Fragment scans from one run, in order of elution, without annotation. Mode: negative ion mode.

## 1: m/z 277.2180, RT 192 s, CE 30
{65.993, 33}; {70.757, 39}; {72.320, 32}; {103.360, 36}; {103.520, 36}; {137.116, 40}; {254.394, 36}; {277.218, 100}

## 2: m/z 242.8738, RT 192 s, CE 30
{51.629, 48}; {53.755, 50}; {154.498, 47}; {164.210, 46}; {185.373, 47}; {242.875, 100}

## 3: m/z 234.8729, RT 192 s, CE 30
{54.342, 27}; {57.956, 32}; {69.543, 30}; {134.631, 36}; {170.784, 30}; {178.043, 31}; {234.874, 100}

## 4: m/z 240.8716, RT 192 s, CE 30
{117.034, 17}; {138.068, 18}; {185.094, 15}; {240.872, 100}

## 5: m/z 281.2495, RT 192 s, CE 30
{63.305, 18}; {135.415, 17}; {219.826, 16}; {239.100, 17}; {281.252, 100}

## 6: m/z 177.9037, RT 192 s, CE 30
{57.551, 50}; {63.817, 41}; {67.601, 47}; {70.970, 40}; {91.714, 40}; {103.935, 49}; {129.181, 41}; {177.904, 100}

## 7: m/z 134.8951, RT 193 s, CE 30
{56.124, 6}; {58.700, 5}; {83.264, 6}; {85.170, 6}; {134.895, 100}

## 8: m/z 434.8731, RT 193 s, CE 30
{51.653, 38}; {139.054, 44}; {141.058, 43}; {153.637, 36}; {174.957, 100}

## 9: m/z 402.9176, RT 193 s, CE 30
{69.084, 89}; {80.128, 77}; {131.387, 72}; {145.665, 83}; {151.057, 82}; {174.957, 100}; {197.568, 82}; {254.558, 96}

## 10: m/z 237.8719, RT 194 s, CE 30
{50.054, 23}; {61.895, 32}; {162.994, 23}; {237.873, 100}

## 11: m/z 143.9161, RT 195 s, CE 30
{93.950, 6}; {99.926, 100}; {132.421, 6}; {143.916, 35}

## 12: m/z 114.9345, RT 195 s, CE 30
{43.606, 13}; {56.360, 14}; {85.087, 14}; {100.529, 13}; {114.935, 100}

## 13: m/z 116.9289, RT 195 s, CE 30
{73.030, 2}; {99.926, 2}; {116.929, 100}

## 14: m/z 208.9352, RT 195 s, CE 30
{59.207, 99}; {59.539, 86}; {140.779, 89}; {149.036, 89}; {160.383, 100}; {177.356, 98}; {180.074, 89}; {207.425, 100}

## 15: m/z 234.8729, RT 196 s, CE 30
{81.235, 32}; {94.525, 31}; {129.043, 32}; {186.119, 31}; {234.873, 100}

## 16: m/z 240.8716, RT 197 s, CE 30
{66.578, 14}; {75.661, 15}; {240.871, 100}

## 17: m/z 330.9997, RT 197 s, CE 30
{72.819, 83}; {77.689, 94}; {78.551, 100}; {128.537, 88}; {186.106, 97}; {303.620, 89}

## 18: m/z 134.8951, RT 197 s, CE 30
{78.003, 5}; {79.989, 5}; {86.965, 6}; {93.118, 5}; {123.966, 6}; {134.895, 100}

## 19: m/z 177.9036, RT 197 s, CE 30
{43.289, 55}; {51.576, 55}; {55.854, 63}; {170.907, 62}; {177.904, 100}

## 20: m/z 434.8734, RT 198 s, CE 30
{92.083, 45}; {174.958, 100}; {209.958, 46}; {226.966, 45}; {260.231, 40}; {306.135, 43}

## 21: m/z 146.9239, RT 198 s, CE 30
{44.998, 44}; {45.947, 17}; {58.994, 20}; {102.934, 55}; {118.966, 100}

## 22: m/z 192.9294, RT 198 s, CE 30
{146.068, 27}; {165.818, 28}; {174.902, 100}

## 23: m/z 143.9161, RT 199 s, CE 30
{99.926, 100}; {143.916, 26}

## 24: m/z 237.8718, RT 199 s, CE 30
{52.139, 36}; {54.276, 39}; {60.370, 39}; {62.877, 36}; {99.259, 38}; {237.872, 100}

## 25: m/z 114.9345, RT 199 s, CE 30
{42.822, 9}; {51.428, 8}; {53.332, 8}; {53.783, 8}; {69.328, 7}; {81.800, 9}; {84.719, 9}; {102.989, 9}; {107.549, 8}; {114.935, 100}

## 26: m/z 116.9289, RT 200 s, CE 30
{73.030, 2}; {99.926, 2}; {116.929, 100}

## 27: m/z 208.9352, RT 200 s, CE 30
{96.556, 82}; {102.539, 86}; {117.496, 76}; {157.710, 94}; {168.477, 100}

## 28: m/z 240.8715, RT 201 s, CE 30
{51.929, 17}; {63.049, 15}; {73.086, 17}; {240.872, 100}

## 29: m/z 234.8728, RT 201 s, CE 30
{54.147, 27}; {130.205, 24}; {234.874, 100}

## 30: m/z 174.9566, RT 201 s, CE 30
{44.998, 21}; {118.967, 9}; {146.962, 100}; {174.957, 8}

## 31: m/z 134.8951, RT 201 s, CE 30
{53.996, 6}; {71.022, 6}; {125.924, 7}; {134.895, 100}

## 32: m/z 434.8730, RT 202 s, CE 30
{123.319, 34}; {128.304, 35}; {174.957, 100}; {214.698, 37}; {262.612, 33}; {277.949, 34}; {402.643, 34}

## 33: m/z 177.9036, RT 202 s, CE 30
{42.091, 42}; {46.467, 42}; {47.475, 41}; {50.148, 44}; {53.764, 40}; {67.498, 38}; {87.250, 39}; {88.791, 40}; {95.383, 42}; {177.904, 100}

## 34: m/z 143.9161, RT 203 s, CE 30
{99.926, 100}; {143.916, 28}

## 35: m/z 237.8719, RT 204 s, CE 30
{54.842, 21}; {56.753, 19}; {68.676, 22}; {71.684, 18}; {91.363, 23}; {117.981, 26}; {187.772, 20}; {237.871, 100}

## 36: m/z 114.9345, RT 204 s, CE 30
{46.334, 9}; {55.659, 8}; {57.702, 9}; {108.487, 9}; {114.935, 100}

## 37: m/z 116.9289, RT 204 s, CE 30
{73.030, 2}; {99.926, 2}; {116.929, 100}

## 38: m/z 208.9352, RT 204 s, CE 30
{50.550, 75}; {57.203, 82}; {64.212, 80}; {82.690, 95}; {115.095, 100}; {146.822, 80}; {146.965, 85}

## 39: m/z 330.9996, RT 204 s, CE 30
{57.400, 90}; {74.781, 83}; {88.615, 100}; {125.606, 98}; {197.721, 97}; {214.861, 88}; {232.605, 97}

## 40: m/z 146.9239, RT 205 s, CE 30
{44.998, 35}; {51.122, 26}; {102.934, 38}; {117.598, 23}; {118.967, 100}

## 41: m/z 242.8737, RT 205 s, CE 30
{58.561, 39}; {78.055, 31}; {155.713, 42}; {242.872, 100}

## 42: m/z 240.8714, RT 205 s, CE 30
{75.914, 15}; {85.873, 14}; {222.862, 17}; {240.872, 100}

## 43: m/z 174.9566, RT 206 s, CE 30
{44.998, 19}; {118.967, 8}; {146.962, 100}; {174.957, 8}

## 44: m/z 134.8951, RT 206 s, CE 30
{53.387, 5}; {114.120, 5}; {134.895, 100}

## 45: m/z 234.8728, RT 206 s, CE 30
{57.695, 33}; {234.873, 100}

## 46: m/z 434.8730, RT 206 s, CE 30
{51.733, 30}; {51.876, 34}; {136.586, 36}; {139.280, 28}; {149.695, 28}; {174.957, 100}; {179.593, 34}

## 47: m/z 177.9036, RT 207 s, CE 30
{41.560, 47}; {44.334, 44}; {48.565, 51}; {68.148, 57}; {82.833, 50}; {86.958, 44}; {91.744, 47}; {150.453, 56}; {165.396, 47}; {177.904, 100}

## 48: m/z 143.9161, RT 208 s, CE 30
{99.926, 100}; {143.916, 26}

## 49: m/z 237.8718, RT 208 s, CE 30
{80.439, 41}; {81.398, 47}; {188.166, 39}; {194.907, 51}; {237.871, 100}

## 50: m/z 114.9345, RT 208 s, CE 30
{44.144, 11}; {46.657, 11}; {47.089, 10}; {61.594, 10}; {70.903, 11}; {86.549, 12}; {114.934, 100}

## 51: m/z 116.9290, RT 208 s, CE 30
{73.030, 2}; {99.926, 2}; {116.929, 100}

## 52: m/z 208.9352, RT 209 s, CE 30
{47.179, 81}; {64.577, 66}; {67.166, 74}; {74.767, 71}; {91.056, 100}; {103.909, 69}

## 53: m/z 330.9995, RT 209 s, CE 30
{52.236, 91}; {54.354, 90}; {61.347, 89}; {65.151, 97}; {91.460, 82}; {117.853, 81}; {137.377, 83}; {182.393, 100}; {250.629, 100}; {256.023, 93}

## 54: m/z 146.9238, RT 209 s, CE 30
{44.998, 46}; {66.857, 24}; {102.934, 41}; {118.967, 100}; {122.461, 24}

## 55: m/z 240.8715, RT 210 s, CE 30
{76.381, 19}; {94.562, 17}; {106.318, 18}; {112.654, 17}; {132.255, 15}; {184.734, 17}; {240.871, 100}

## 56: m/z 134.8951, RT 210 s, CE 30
{96.081, 5}; {134.895, 100}

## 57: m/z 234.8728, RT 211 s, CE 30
{78.122, 5}; {144.113, 5}; {148.715, 5}; {234.873, 100}

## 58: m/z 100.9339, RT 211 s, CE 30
{57.035, 26}; {59.014, 41}; {73.030, 100}; {78.087, 14}; {100.934, 72}

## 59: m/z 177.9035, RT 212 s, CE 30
{45.718, 41}; {46.011, 43}; {56.599, 50}; {83.052, 41}; {146.437, 46}; {163.459, 38}; {177.903, 100}

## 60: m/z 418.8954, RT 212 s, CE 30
{94.678, 40}; {95.175, 44}; {140.828, 49}; {145.933, 43}; {174.958, 100}; {265.678, 45}; {293.495, 48}

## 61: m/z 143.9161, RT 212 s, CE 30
{99.926, 100}; {100.927, 3}; {143.916, 28}

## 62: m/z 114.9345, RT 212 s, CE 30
{49.687, 8}; {62.749, 7}; {74.274, 9}; {110.949, 9}; {114.935, 100}

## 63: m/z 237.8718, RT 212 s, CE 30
{100.003, 23}; {151.975, 21}; {187.016, 25}; {237.873, 100}

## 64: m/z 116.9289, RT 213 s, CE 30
{73.030, 1}; {99.926, 2}; {116.929, 100}

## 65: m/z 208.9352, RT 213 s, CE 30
{49.875, 88}; {61.277, 100}; {71.235, 90}; {74.322, 87}; {83.415, 95}; {95.490, 81}; {102.770, 90}

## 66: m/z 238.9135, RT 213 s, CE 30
{139.109, 62}; {194.905, 100}

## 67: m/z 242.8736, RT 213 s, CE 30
{52.965, 56}; {56.968, 45}; {91.986, 51}; {242.874, 100}

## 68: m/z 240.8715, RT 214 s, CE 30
{52.358, 18}; {61.604, 18}; {77.109, 20}; {139.248, 18}; {146.736, 16}; {192.841, 21}; {240.873, 100}

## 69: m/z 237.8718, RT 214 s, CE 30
{50.338, 81}; {82.469, 70}; {111.880, 74}; {114.389, 67}; {119.418, 83}; {122.992, 78}; {129.439, 70}; {194.907, 100}; {225.324, 77}

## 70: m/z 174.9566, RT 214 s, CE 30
{44.998, 20}; {112.049, 3}; {118.967, 8}; {130.059, 3}; {146.962, 100}; {174.956, 8}

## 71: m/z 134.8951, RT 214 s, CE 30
{42.894, 5}; {43.831, 4}; {55.276, 4}; {59.483, 4}; {114.622, 4}; {119.278, 4}; {134.895, 100}

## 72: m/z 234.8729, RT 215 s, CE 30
{77.054, 5}; {89.064, 6}; {95.102, 4}; {234.873, 100}

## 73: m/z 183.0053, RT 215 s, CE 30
{138.057, 100}; {183.006, 54}

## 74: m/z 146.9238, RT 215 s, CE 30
{44.998, 82}; {45.454, 32}; {60.288, 34}; {64.799, 29}; {70.273, 40}; {102.934, 65}; {118.967, 100}

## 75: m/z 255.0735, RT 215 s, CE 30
{54.275, 81}; {118.085, 85}; {141.739, 100}; {173.461, 97}; {210.439, 84}

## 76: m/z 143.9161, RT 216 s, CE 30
{99.926, 100}; {143.916, 27}

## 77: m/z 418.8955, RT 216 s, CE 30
{89.941, 31}; {114.988, 33}; {148.828, 29}; {174.957, 100}; {179.207, 31}; {184.993, 33}; {205.210, 33}

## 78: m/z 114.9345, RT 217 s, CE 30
{44.615, 9}; {46.716, 8}; {51.805, 8}; {64.877, 8}; {67.162, 9}; {70.642, 7}; {72.929, 8}; {85.783, 9}; {114.935, 100}

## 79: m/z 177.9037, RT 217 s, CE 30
{49.503, 33}; {63.845, 36}; {78.143, 37}; {94.455, 37}; {121.292, 35}; {177.904, 100}

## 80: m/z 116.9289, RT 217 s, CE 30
{73.030, 1}; {99.926, 2}; {116.929, 100}

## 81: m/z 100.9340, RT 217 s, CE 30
{57.035, 32}; {59.014, 35}; {73.030, 100}; {100.934, 85}

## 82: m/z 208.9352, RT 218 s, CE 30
{60.201, 92}; {77.776, 100}; {93.678, 93}; {102.155, 81}; {163.513, 93}

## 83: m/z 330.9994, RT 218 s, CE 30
{59.086, 69}; {60.574, 75}; {61.883, 74}; {62.600, 70}; {69.452, 85}; {88.154, 78}; {92.004, 82}; {102.275, 79}; {240.192, 100}

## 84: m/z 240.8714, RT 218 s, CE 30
{51.411, 15}; {71.269, 16}; {83.264, 19}; {114.045, 19}; {140.229, 16}; {240.871, 100}

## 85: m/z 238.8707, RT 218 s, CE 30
{51.759, 24}; {58.534, 27}; {87.303, 28}; {121.361, 27}; {202.912, 27}; {238.871, 100}

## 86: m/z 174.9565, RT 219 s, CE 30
{44.998, 20}; {118.967, 9}; {130.059, 3}; {146.962, 100}; {174.957, 8}

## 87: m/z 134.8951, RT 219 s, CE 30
{40.604, 4}; {51.544, 3}; {53.091, 4}; {55.225, 4}; {134.895, 100}

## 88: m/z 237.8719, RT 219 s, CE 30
{50.629, 49}; {58.120, 36}; {73.173, 37}; {95.198, 40}; {134.270, 40}; {237.873, 100}

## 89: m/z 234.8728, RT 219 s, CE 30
{55.152, 36}; {68.700, 33}; {234.873, 100}

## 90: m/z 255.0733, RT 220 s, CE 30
{97.892, 98}; {130.102, 76}; {153.181, 100}

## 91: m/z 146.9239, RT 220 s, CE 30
{44.998, 55}; {71.903, 25}; {102.934, 36}; {118.967, 100}

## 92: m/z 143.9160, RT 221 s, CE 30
{99.926, 100}; {143.916, 30}

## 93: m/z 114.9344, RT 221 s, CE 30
{42.197, 8}; {83.799, 8}; {114.935, 100}

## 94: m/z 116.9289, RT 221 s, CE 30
{73.030, 1}; {99.926, 2}; {116.929, 100}

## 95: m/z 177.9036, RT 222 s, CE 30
{47.259, 39}; {56.972, 39}; {102.343, 41}; {172.943, 44}; {177.904, 100}

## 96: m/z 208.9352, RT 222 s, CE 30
{48.089, 78}; {50.024, 72}; {61.433, 82}; {64.090, 74}; {68.811, 78}; {91.493, 100}; {106.462, 84}; {146.611, 88}

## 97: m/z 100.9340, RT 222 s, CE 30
{42.913, 14}; {57.035, 27}; {59.014, 35}; {73.030, 100}; {100.934, 96}

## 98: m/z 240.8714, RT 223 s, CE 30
{74.274, 22}; {240.871, 100}

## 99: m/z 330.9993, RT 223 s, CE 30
{60.037, 83}; {110.958, 93}; {217.116, 100}; {328.136, 88}

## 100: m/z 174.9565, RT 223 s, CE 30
{44.998, 19}; {112.049, 3}; {118.967, 8}; {130.059, 3}; {146.962, 100}; {174.957, 8}

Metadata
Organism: Chryseobacterium timonianum
Instrument: Thermo Orbitrap Exploris 120
Preparation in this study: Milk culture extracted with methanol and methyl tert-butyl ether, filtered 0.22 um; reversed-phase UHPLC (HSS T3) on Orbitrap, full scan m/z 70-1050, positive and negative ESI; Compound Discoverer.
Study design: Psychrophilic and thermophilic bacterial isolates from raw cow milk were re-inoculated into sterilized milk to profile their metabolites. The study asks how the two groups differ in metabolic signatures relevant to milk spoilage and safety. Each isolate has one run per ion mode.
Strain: isolate C5
Material: sterilized milk culture
Group: psychrophile
Treatment: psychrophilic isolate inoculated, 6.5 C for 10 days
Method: negative ion mode
Data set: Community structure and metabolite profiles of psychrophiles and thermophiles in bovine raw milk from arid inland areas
